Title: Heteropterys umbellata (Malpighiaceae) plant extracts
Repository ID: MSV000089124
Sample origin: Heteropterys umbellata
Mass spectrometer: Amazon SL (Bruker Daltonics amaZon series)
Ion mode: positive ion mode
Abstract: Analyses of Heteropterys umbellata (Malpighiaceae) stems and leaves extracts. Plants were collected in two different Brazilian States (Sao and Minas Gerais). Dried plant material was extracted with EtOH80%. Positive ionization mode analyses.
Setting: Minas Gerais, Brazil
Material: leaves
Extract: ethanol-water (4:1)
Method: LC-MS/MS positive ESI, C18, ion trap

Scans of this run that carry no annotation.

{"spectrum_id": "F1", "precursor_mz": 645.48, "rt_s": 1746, "productMz": [237.07, 253.07, 265.17, 279.07, 311.11, 385.25, 531.21, 571.34, 575.20, 626.29], "intensity": [94, 64, 78, 70, 86, 64, 69, 80, 81, 100]}

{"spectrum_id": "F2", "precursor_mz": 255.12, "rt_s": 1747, "productMz": [95.57, 95.99, 123.20, 136.07, 138.32, 181.06, 181.45, 183.07, 197.17, 223.07], "intensity": [73, 7, 33, 34, 17, 100, 11, 48, 26, 43]}

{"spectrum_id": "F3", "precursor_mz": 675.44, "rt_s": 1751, "productMz": [209.07, 221.20, 271.14, 278.95, 293.08, 349.20, 353.17, 441.18, 601.26, 657.16], "intensity": [34, 34, 35, 33, 100, 41, 35, 33, 34, 40]}

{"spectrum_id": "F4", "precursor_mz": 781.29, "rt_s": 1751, "productMz": [237.18, 281.09, 283.12, 311.16, 345.10, 353.18, 415.10, 459.27, 461.27, 475.25], "intensity": [75, 76, 65, 67, 66, 65, 90, 67, 100, 79]}

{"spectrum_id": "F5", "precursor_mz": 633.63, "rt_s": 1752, "productMz": [237.05, 283.07, 329.25, 339.03, 371.11, 385.18, 443.29, 534.08, 545.26, 614.35], "intensity": [60, 69, 73, 68, 62, 60, 85, 100, 60, 65]}

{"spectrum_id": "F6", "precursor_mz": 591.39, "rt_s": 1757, "productMz": [195.16, 237.03, 253.16, 255.14, 269.05, 271.07, 329.24, 419.20, 443.22, 461.12], "intensity": [49, 51, 54, 100, 52, 70, 83, 60, 49, 81]}

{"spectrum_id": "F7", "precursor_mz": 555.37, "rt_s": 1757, "productMz": [266.07, 321.10, 339.12, 383.32, 395.20, 423.22, 454.95, 536.72, 537.30, 538.07], "intensity": [85, 87, 78, 79, 100, 79, 73, 96, 77, 71]}

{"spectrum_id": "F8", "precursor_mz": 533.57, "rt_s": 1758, "productMz": [195.09, 197.07, 237.16, 252.97, 255.16, 271.21, 287.07, 291.08, 327.15, 458.12], "intensity": [71, 67, 100, 67, 60, 60, 71, 72, 72, 70]}

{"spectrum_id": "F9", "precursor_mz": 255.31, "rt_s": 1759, "productMz": [123.31, 123.69, 176.95, 177.31], "intensity": [100, 11, 34, 3]}

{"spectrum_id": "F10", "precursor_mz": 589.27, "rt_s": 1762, "productMz": [267.13, 271.07, 325.15, 329.20, 367.12, 383.29, 399.27, 501.30, 515.33, 555.20], "intensity": [70, 55, 76, 51, 48, 53, 51, 48, 68, 100]}

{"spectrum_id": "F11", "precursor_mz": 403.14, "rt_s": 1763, "productMz": [123.30, 197.02, 215.06, 255.13, 271.08, 283.20, 329.13, 329.48, 357.17, 385.23], "intensity": [19, 35, 15, 77, 21, 26, 100, 18, 16, 72]}

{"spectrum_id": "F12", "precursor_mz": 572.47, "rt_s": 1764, "productMz": [235.06, 311.15, 313.18, 325.19, 337.18, 367.19, 425.20, 441.22, 443.23, 513.28], "intensity": [67, 61, 71, 76, 72, 80, 100, 67, 64, 57]}

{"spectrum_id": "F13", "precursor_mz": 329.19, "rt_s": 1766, "productMz": [124.18, 135.32, 165.19, 197.19, 209.32, 237.19, 255.07, 255.47, 280.20, 297.33], "intensity": [65, 33, 56, 13, 52, 8, 100, 10, 11, 9]}

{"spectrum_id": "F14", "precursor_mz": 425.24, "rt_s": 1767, "productMz": [309.20, 309.60, 323.07, 337.44, 337.85, 351.20, 381.05], "intensity": [93, 10, 12, 100, 9, 26, 4]}

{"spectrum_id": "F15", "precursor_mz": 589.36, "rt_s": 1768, "productMz": [251.25, 253.09, 255.11, 271.07, 327.22, 329.26, 367.33, 383.23, 441.17, 555.26], "intensity": [85, 78, 60, 54, 50, 71, 55, 100, 45, 68]}

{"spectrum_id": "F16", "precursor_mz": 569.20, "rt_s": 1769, "productMz": [179.10, 203.09, 207.04, 209.07, 253.03, 267.05, 307.09, 311.20, 550.24, 551.21], "intensity": [57, 59, 57, 70, 54, 100, 54, 54, 84, 62]}

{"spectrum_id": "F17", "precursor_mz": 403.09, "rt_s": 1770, "productMz": [195.17, 197.15, 211.01, 252.98, 255.04, 271.03, 283.35, 297.07, 329.17, 385.20], "intensity": [42, 41, 30, 28, 100, 25, 56, 23, 94, 72]}

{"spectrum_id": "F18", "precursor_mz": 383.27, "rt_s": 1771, "productMz": [180.95, 267.07, 308.08, 309.07, 309.48, 324.07, 324.48, 325.28, 351.07, 366.07], "intensity": [57, 54, 68, 100, 10, 76, 8, 67, 63, 69]}

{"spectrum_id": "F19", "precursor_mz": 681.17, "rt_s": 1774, "productMz": [253.10, 267.12, 271.04, 309.17, 311.19, 329.08, 361.20, 593.34, 607.19, 663.52], "intensity": [64, 77, 64, 100, 81, 70, 58, 65, 56, 52]}

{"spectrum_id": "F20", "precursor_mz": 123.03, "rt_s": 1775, "productMz": [82.08, 95.91, 119.12, 123.33], "intensity": [1, 1, 1, 100]}

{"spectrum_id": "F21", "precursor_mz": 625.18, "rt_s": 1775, "productMz": [251.03, 269.12, 343.09, 345.10, 359.08, 403.19, 477.24, 551.25, 553.25, 607.07], "intensity": [28, 54, 31, 29, 32, 51, 44, 100, 31, 25]}

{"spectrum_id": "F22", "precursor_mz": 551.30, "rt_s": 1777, "productMz": [269.20, 271.07, 283.19, 312.07, 329.10, 329.44, 345.07, 351.32, 433.07, 477.32], "intensity": [36, 27, 39, 25, 100, 21, 27, 66, 91, 35]}

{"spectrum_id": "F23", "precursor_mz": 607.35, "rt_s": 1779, "productMz": [197.17, 205.15, 211.04, 255.07, 327.05, 401.22, 477.27, 519.27, 533.21, 589.27], "intensity": [99, 57, 81, 100, 80, 67, 60, 74, 57, 84]}

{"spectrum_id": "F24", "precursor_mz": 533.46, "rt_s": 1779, "productMz": [197.09, 237.07, 253.08, 255.05, 271.07, 285.11, 327.11, 385.23, 403.26, 459.23], "intensity": [77, 55, 71, 85, 74, 46, 100, 78, 52, 56]}

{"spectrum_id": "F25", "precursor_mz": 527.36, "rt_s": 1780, "productMz": [191.04, 193.12, 265.09, 267.09, 313.22, 325.29, 361.20, 449.95, 495.26, 508.30], "intensity": [53, 65, 100, 59, 58, 92, 50, 63, 78, 81]}

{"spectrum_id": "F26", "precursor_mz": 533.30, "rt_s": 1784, "productMz": [211.07, 237.11, 255.10, 267.19, 271.16, 311.12, 325.15, 327.18, 459.17, 515.19], "intensity": [30, 28, 100, 29, 55, 41, 47, 48, 35, 60]}

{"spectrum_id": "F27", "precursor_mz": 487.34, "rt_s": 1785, "productMz": [209.04, 211.11, 225.01, 235.24, 265.04, 283.05, 325.17, 413.22, 468.27, 469.18], "intensity": [100, 66, 98, 66, 62, 69, 76, 58, 89, 83]}

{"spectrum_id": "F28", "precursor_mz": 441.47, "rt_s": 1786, "productMz": [251.11, 254.10, 267.09, 281.10, 309.17, 311.34, 312.15, 327.25, 351.23, 423.19], "intensity": [100, 30, 54, 84, 44, 47, 32, 30, 31, 50]}

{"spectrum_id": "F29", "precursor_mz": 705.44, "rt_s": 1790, "productMz": [252.07, 255.11, 295.15, 327.04, 351.10, 399.18, 401.28, 457.13, 499.30, 575.32], "intensity": [86, 81, 81, 92, 96, 100, 84, 98, 92, 97]}

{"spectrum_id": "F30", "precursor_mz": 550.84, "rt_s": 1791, "productMz": [197.08, 211.10, 251.12, 255.09, 269.14, 271.10, 285.08, 327.20, 345.18, 403.27], "intensity": [59, 61, 45, 68, 50, 100, 44, 62, 70, 96]}

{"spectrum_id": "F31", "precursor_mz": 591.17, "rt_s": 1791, "productMz": [197.24, 220.99, 253.21, 255.14, 311.17, 325.12, 327.14, 369.14, 555.36, 573.26], "intensity": [77, 75, 79, 100, 97, 61, 61, 56, 62, 63]}

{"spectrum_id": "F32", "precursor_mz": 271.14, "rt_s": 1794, "productMz": [123.38, 123.74, 155.07, 196.99, 197.38], "intensity": [49, 7, 14, 100, 12]}

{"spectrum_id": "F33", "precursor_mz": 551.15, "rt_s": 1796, "productMz": [197.11, 255.08, 269.20, 285.16, 329.19, 343.14, 403.18, 431.21, 477.19, 533.33], "intensity": [38, 87, 38, 58, 61, 37, 61, 40, 100, 37]}

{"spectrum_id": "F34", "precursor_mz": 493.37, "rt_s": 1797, "productMz": [179.16, 197.06, 209.05, 211.06, 271.10, 285.21, 345.19, 419.19, 457.22, 475.26], "intensity": [21, 36, 23, 35, 32, 26, 35, 100, 32, 29]}

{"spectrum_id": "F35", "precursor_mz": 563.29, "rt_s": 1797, "productMz": [209.04, 211.09, 255.10, 267.11, 283.09, 343.14, 357.26, 489.19, 529.27, 545.39], "intensity": [100, 67, 66, 66, 75, 57, 84, 75, 85, 74]}

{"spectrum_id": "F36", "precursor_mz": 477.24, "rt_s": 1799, "productMz": [220.82, 255.18, 255.45, 268.95, 271.15, 329.20, 343.07, 352.20, 389.07, 403.41], "intensity": [22, 66, 17, 26, 100, 26, 17, 27, 45, 28]}

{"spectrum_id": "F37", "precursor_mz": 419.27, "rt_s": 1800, "productMz": [166.94, 181.07, 211.07, 227.07, 271.15, 284.20, 311.45, 345.32, 361.32, 385.20], "intensity": [39, 44, 35, 100, 76, 28, 73, 75, 92, 30]}

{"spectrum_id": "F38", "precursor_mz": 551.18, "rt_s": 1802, "productMz": [181.08, 197.12, 211.07, 255.08, 269.06, 327.12, 329.22, 403.21, 477.19, 533.30], "intensity": [26, 37, 35, 55, 34, 28, 31, 60, 100, 30]}

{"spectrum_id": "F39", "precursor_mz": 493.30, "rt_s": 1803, "productMz": [197.05, 213.04, 215.20, 247.20, 271.12, 285.07, 287.31, 331.20, 419.10, 459.25], "intensity": [61, 38, 29, 38, 40, 38, 51, 39, 100, 47]}

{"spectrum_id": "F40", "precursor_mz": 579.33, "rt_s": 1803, "productMz": [209.10, 253.20, 268.97, 283.18, 419.25, 490.32, 493.23, 505.19, 561.16, 569.35], "intensity": [100, 52, 61, 65, 73, 57, 63, 96, 67, 75]}

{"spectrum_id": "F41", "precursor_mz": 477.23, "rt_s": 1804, "productMz": [151.45, 168.19, 181.20, 211.07, 271.07, 285.11, 366.20, 385.32, 401.07, 403.29], "intensity": [13, 19, 15, 29, 14, 30, 14, 15, 47, 100]}

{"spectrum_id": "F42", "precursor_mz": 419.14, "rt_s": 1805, "productMz": [197.95, 211.08, 212.99, 270.99, 271.24, 285.16, 313.32, 331.20, 343.07, 345.19], "intensity": [50, 100, 80, 45, 55, 97, 44, 76, 46, 49]}

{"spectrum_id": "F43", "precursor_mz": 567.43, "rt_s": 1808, "productMz": [197.15, 221.10, 269.14, 271.11, 285.20, 331.08, 345.12, 461.18, 493.27, 509.32], "intensity": [40, 44, 40, 67, 39, 38, 61, 44, 100, 39]}

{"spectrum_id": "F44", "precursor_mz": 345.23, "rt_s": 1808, "productMz": [137.28, 179.20, 197.14, 237.37, 253.07, 271.05, 271.36, 327.23, 327.58, 345.19], "intensity": [13, 13, 41, 26, 15, 100, 19, 89, 14, 73]}

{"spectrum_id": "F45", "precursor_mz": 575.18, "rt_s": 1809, "productMz": [223.06, 239.18, 255.11, 295.11, 297.04, 311.12, 313.07, 329.07, 412.20, 539.37], "intensity": [66, 54, 86, 100, 64, 60, 85, 57, 58, 60]}

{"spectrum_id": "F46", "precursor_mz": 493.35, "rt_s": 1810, "productMz": [167.07, 203.07, 212.95, 219.20, 245.20, 271.03, 271.37, 286.95, 345.07, 434.32], "intensity": [19, 89, 37, 54, 82, 100, 41, 16, 40, 31]}

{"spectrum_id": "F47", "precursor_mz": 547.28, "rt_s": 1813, "productMz": [181.06, 251.02, 255.19, 283.22, 387.16, 399.21, 415.29, 473.28, 511.24, 529.23], "intensity": [63, 62, 68, 64, 67, 70, 92, 82, 100, 60]}

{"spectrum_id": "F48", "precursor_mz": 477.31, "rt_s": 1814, "productMz": [181.20, 197.04, 255.08, 269.11, 271.07, 285.04, 329.16, 345.14, 403.18, 459.27], "intensity": [27, 41, 50, 48, 43, 26, 37, 24, 98, 100]}

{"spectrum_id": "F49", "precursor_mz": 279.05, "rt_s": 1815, "productMz": [149.15, 149.53, 174.95, 204.99, 205.33, 219.11, 243.08, 261.13, 267.57, 279.13], "intensity": [43, 6, 10, 29, 9, 10, 8, 15, 8, 100]}

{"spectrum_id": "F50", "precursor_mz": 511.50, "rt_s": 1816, "productMz": [177.07, 177.47, 207.07, 231.32, 262.07, 262.48, 277.30, 320.32, 320.72, 335.95], "intensity": [100, 9, 40, 7, 62, 7, 5, 65, 8, 18]}

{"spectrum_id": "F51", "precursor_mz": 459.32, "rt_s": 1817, "productMz": [163.07, 169.32, 183.08, 197.20, 221.07, 311.20, 327.32, 415.32, 423.33, 431.21], "intensity": [64, 35, 62, 39, 73, 46, 60, 46, 100, 33]}

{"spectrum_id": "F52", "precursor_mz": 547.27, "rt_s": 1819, "productMz": [156.98, 239.16, 267.07, 271.12, 293.07, 327.30, 355.11, 383.17, 473.14, 511.21], "intensity": [83, 86, 92, 100, 77, 98, 97, 94, 92, 78]}

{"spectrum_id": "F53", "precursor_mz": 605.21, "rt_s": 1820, "productMz": [209.06, 241.05, 265.16, 283.17, 287.05, 357.23, 415.25, 473.21, 531.21, 587.18], "intensity": [65, 71, 63, 100, 88, 92, 87, 63, 91, 79]}

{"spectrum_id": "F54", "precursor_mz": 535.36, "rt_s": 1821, "productMz": [232.87, 237.05, 255.08, 267.32, 269.12, 329.23, 343.20, 460.16, 499.34, 517.33], "intensity": [54, 51, 67, 48, 56, 100, 56, 54, 76, 85]}

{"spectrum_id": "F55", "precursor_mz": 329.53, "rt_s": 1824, "productMz": [123.36, 155.20, 183.19, 219.07, 226.07, 239.07, 254.95, 255.34, 256.02, 296.95], "intensity": [22, 54, 44, 55, 38, 10, 100, 12, 87, 53]}

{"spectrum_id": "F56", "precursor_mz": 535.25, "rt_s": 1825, "productMz": [181.05, 197.11, 237.12, 255.11, 301.07, 311.03, 343.21, 403.23, 461.33, 517.28], "intensity": [76, 58, 94, 100, 55, 50, 68, 89, 87, 58]}

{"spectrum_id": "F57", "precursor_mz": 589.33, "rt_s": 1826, "productMz": [195.15, 253.14, 267.22, 283.17, 313.15, 325.10, 367.26, 383.33, 397.22, 459.29], "intensity": [65, 82, 68, 70, 79, 77, 76, 66, 65, 100]}

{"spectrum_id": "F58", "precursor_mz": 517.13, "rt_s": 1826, "productMz": [237.13, 251.11, 269.13, 283.07, 295.11, 311.13, 329.19, 357.13, 443.23, 499.28], "intensity": [50, 37, 32, 33, 39, 31, 37, 31, 100, 37]}

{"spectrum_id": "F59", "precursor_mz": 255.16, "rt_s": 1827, "productMz": [123.44, 123.85, 137.32, 138.20, 179.19, 181.08, 181.44, 196.07], "intensity": [100, 11, 19, 37, 33, 67, 4, 22]}

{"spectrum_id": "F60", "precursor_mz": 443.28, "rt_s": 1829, "productMz": [196.95, 209.07, 236.94, 254.19, 269.07, 271.07, 271.46, 341.20, 369.23, 369.59], "intensity": [46, 36, 61, 10, 58, 69, 8, 36, 100, 12]}

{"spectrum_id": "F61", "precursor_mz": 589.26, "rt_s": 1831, "productMz": [181.22, 209.14, 223.10, 253.12, 261.07, 267.09, 283.15, 369.17, 397.07, 553.17], "intensity": [59, 63, 71, 75, 60, 66, 100, 68, 65, 79]}

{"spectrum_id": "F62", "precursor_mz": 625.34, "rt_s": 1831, "productMz": [181.15, 197.07, 211.06, 255.08, 269.12, 295.20, 345.12, 347.11, 469.32, 551.19], "intensity": [56, 49, 77, 44, 52, 48, 46, 43, 48, 100]}

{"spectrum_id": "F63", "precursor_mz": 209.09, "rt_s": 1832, "productMz": [123.32, 148.32, 149.15, 149.46, 163.10, 164.20, 167.13, 191.08, 209.13, 209.47], "intensity": [4, 3, 6, 4, 5, 4, 7, 13, 100, 23]}

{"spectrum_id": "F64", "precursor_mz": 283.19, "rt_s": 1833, "productMz": [123.20, 125.17, 136.20, 136.56, 208.95, 209.36, 265.07, 265.47], "intensity": [13, 4, 46, 4, 92, 11, 100, 10]}

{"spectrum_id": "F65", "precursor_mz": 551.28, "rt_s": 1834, "productMz": [195.07, 255.16, 269.07, 272.19, 329.09, 345.23, 419.19, 420.32, 477.20, 517.33], "intensity": [30, 100, 69, 18, 31, 52, 18, 21, 33, 20]}

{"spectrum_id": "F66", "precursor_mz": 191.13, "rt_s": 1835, "productMz": [135.19, 175.32, 175.71], "intensity": [24, 100, 12]}

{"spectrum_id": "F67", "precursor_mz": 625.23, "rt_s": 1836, "productMz": [225.16, 239.10, 255.13, 269.17, 271.17, 329.18, 345.16, 417.18, 477.26, 551.24], "intensity": [53, 44, 69, 42, 39, 45, 100, 82, 100, 80]}

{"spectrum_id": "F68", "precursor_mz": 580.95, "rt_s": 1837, "productMz": [177.16, 195.17, 223.15, 298.20, 321.20, 359.20, 433.12, 492.32, 505.32, 521.28], "intensity": [72, 98, 81, 68, 69, 65, 65, 64, 100, 60]}

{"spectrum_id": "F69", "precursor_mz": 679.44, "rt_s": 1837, "productMz": [253.05, 271.13, 297.11, 301.20, 355.20, 357.19, 371.19, 396.95, 605.22, 643.32], "intensity": [100, 91, 100, 63, 71, 70, 66, 61, 86, 69]}

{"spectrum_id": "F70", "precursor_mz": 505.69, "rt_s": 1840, "productMz": [222.07, 222.46, 235.07, 253.20, 283.20, 283.59, 297.06, 357.07, 431.32, 447.45], "intensity": [55, 7, 39, 16, 100, 12, 16, 34, 17, 20]}

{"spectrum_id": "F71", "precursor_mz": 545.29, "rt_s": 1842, "productMz": [207.13, 211.21, 267.06, 269.05, 297.18, 299.07, 355.19, 385.17, 397.13, 457.12], "intensity": [73, 92, 64, 71, 100, 87, 82, 91, 73, 76]}

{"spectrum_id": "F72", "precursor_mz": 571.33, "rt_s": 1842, "productMz": [181.07, 193.16, 255.02, 267.09, 281.07, 311.24, 353.17, 379.18, 381.22, 423.15], "intensity": [64, 65, 92, 95, 61, 57, 61, 57, 100, 94]}

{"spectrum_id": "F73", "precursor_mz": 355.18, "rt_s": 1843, "productMz": [295.24, 313.35, 314.20, 331.34, 331.80, 332.27, 336.16, 337.13, 355.20, 355.55], "intensity": [9, 15, 8, 100, 14, 25, 9, 14, 41, 9]}

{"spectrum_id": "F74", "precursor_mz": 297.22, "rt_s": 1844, "productMz": [179.95, 239.18, 239.44, 239.77, 279.20, 279.59], "intensity": [10, 100, 30, 6, 98, 10]}

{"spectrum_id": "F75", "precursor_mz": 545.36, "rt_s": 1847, "productMz": [209.05, 255.17, 267.09, 281.09, 283.08, 297.14, 325.16, 337.20, 411.18, 471.21], "intensity": [65, 78, 70, 100, 48, 73, 97, 68, 79, 53]}

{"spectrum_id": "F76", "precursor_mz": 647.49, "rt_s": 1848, "productMz": [253.10, 271.07, 295.15, 309.18, 311.17, 323.11, 325.13, 341.29, 387.14, 425.20], "intensity": [100, 69, 57, 69, 53, 57, 85, 58, 55, 52]}

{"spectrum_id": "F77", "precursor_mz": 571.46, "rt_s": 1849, "productMz": [195.17, 209.00, 265.08, 295.15, 309.04, 311.18, 349.10, 383.18, 441.28, 553.31], "intensity": [75, 48, 42, 58, 48, 100, 50, 46, 58, 69]}

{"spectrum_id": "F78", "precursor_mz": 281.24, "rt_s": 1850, "productMz": [223.01, 223.33, 223.68, 264.07], "intensity": [100, 21, 3, 20]}

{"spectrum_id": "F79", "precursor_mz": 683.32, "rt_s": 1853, "productMz": [251.11, 271.02, 311.18, 319.20, 401.25, 461.21, 485.32, 535.33, 609.41, 637.06], "intensity": [54, 54, 70, 56, 82, 54, 58, 100, 72, 61]}

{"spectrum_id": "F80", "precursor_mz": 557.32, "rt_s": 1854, "productMz": [235.10, 267.08, 293.14, 309.21, 311.17, 355.26, 397.19, 425.20, 521.40, 539.26], "intensity": [58, 71, 59, 100, 69, 48, 96, 66, 49, 70]}

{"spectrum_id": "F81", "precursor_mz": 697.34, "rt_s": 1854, "productMz": [193.07, 253.13, 289.18, 303.20, 307.11, 327.04, 329.12, 351.26, 401.20, 623.32], "intensity": [61, 65, 61, 61, 69, 72, 67, 75, 60, 100]}

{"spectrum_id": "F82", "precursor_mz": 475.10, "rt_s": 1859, "productMz": [165.07, 253.18, 267.08, 268.18, 271.20, 327.06, 369.20, 401.12, 457.21, 475.32], "intensity": [49, 88, 48, 45, 50, 45, 43, 100, 66, 83]}

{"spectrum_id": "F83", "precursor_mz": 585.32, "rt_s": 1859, "productMz": [205.02, 209.07, 211.00, 235.17, 267.08, 337.19, 351.21, 371.18, 497.10, 549.19], "intensity": [33, 100, 37, 33, 54, 66, 42, 34, 43, 53]}

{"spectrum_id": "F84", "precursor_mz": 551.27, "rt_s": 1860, "productMz": [211.09, 237.09, 251.16, 255.11, 271.05, 329.14, 343.21, 345.18, 379.17, 477.21], "intensity": [56, 32, 30, 100, 48, 55, 39, 31, 31, 96]}

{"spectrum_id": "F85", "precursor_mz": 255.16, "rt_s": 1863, "productMz": [123.38, 123.78, 181.19, 181.60], "intensity": [62, 7, 100, 12]}

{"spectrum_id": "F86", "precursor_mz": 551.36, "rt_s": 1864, "productMz": [195.12, 251.13, 255.10, 271.08, 285.15, 329.19, 345.21, 403.23, 477.22, 533.24], "intensity": [30, 25, 36, 44, 29, 24, 28, 38, 100, 31]}

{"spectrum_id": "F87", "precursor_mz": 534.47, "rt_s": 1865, "productMz": [197.06, 211.06, 237.16, 255.12, 269.08, 325.25, 329.11, 343.20, 403.18, 459.23], "intensity": [49, 66, 59, 65, 49, 52, 56, 51, 55, 100]}

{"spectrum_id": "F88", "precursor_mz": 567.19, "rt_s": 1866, "productMz": [211.06, 271.12, 293.09, 335.17, 345.17, 381.15, 435.14, 493.24, 507.37, 549.42], "intensity": [50, 63, 45, 37, 55, 39, 64, 100, 49, 48]}

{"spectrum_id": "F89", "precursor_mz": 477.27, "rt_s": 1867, "productMz": [255.15, 255.54, 285.20, 285.61, 312.07, 403.24, 403.49, 404.19, 443.44, 445.32], "intensity": [73, 5, 72, 8, 40, 79, 100, 45, 18, 72]}

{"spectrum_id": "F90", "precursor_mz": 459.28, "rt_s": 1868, "productMz": [222.95, 237.32, 253.18, 297.20, 297.61, 312.45, 325.07, 333.20, 385.19, 385.94], "intensity": [58, 43, 50, 97, 11, 30, 100, 47, 48, 93]}

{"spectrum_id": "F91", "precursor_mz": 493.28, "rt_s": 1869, "productMz": [196.95, 211.19, 255.20, 259.07, 285.20, 419.16, 419.45, 435.20, 459.20, 475.45], "intensity": [59, 91, 43, 39, 64, 100, 56, 90, 34, 94]}

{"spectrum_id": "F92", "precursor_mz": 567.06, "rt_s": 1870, "productMz": [197.15, 211.16, 223.07, 271.20, 285.09, 287.09, 321.28, 419.18, 493.28, 549.37], "intensity": [35, 27, 26, 89, 27, 34, 26, 29, 100, 56]}

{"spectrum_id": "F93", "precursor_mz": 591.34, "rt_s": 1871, "productMz": [255.02, 269.10, 285.18, 325.13, 329.20, 415.25, 419.20, 503.30, 555.24, 573.35], "intensity": [95, 63, 41, 65, 100, 42, 45, 52, 41, 52]}

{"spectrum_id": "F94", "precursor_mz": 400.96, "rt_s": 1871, "productMz": [181.17, 211.03, 253.20, 255.11, 267.14, 271.07, 311.26, 327.12, 365.24, 383.30], "intensity": [56, 94, 100, 64, 52, 72, 99, 100, 55, 75]}

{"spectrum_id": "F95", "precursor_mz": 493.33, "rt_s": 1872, "productMz": [197.07, 271.08, 271.41, 285.07, 285.32, 345.34, 361.06, 378.19, 385.07, 427.57], "intensity": [44, 100, 16, 55, 15, 19, 8, 13, 18, 12]}

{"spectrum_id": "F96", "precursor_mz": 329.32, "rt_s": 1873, "productMz": [163.20, 163.95, 182.95, 197.07, 197.49, 197.95, 239.07, 255.04, 255.42, 272.07], "intensity": [20, 20, 41, 100, 10, 44, 45, 66, 6, 42]}

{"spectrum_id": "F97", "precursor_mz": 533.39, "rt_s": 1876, "productMz": [197.17, 255.17, 271.19, 327.28, 343.14, 403.20, 459.25, 475.37, 497.29, 516.23], "intensity": [58, 98, 100, 76, 90, 100, 90, 50, 69, 61]}

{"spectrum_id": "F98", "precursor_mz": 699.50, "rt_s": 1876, "productMz": [250.95, 271.20, 281.07, 285.10, 309.14, 403.13, 417.25, 611.46, 625.11, 667.30], "intensity": [79, 78, 73, 65, 64, 100, 59, 63, 64, 62]}

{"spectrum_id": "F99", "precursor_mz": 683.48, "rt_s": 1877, "productMz": [237.13, 271.08, 311.15, 353.20, 359.15, 369.38, 410.95, 551.40, 609.32, 664.44], "intensity": [100, 74, 71, 74, 68, 83, 82, 79, 73, 66]}

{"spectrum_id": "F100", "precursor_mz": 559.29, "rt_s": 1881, "productMz": [183.08, 195.12, 217.07, 223.14, 271.04, 299.10, 353.21, 387.32, 411.22, 541.32], "intensity": [71, 83, 66, 88, 100, 77, 58, 69, 84, 59]}
